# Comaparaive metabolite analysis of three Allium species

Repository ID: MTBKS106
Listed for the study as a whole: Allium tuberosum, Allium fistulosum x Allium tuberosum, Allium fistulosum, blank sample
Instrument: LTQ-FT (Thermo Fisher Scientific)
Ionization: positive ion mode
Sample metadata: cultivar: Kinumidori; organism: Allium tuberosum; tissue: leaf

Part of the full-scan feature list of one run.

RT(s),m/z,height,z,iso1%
1791,472.146,4.5e4,-,-
1791,142.097,3.8e4,-,-
1791,474.128,3.4e4,-,-
1793,469.964,5.9e4,-,-
1795,810.374,4.9e4,2,102
1796,618.020,1.3e5,-,-
1796,620.015,4.1e4,-,-
1798,224.012,9.4e4,-,-
1798,497.029,7.5e4,-,-
1800,204.051,1.2e5,-,-
1800,241.076,6.2e4,-,-
1802,249.206,3.7e4,-,-
1802,1495.691,2.6e4,-,-
1802,297.082,2.3e4,-,-
1803,243.071,8.1e4,-,-
1803,533.199,5.3e4,-,-
1805,299.026,3.6e4,-,-
1805,283.100,3.2e4,-,-
1805,667.116,3.0e4,-,-
1807,142.097,3.5e4,-,-
1809,223.064,1.0e5,-,-
1809,465.269,2.5e4,-,-
1811,242.074,8.0e4,-,-
1811,810.933,4.5e4,-,-
1814,380.033,1.3e5,-,-
1814,317.091,5.9e4,-,-
1814,142.097,3.1e4,-,-
1814,224.013,2.1e4,-,-
1814,539.615,2.1e4,-,-
1816,242.074,8.4e4,-,-
1818,264.090,6.9e4,-,-
1818,198.185,2.3e4,-,-
1820,872.290,3.2e4,-,-
1820,284.098,3.1e4,-,-
1822,539.623,2.8e4,-,-
1822,539.599,2.1e4,-,-
1823,315.089,3.1e4,-,-
1823,269.813,2.4e4,-,-
1825,382.029,2.1e4,-,-
1827,515.168,1.2e5,-,-
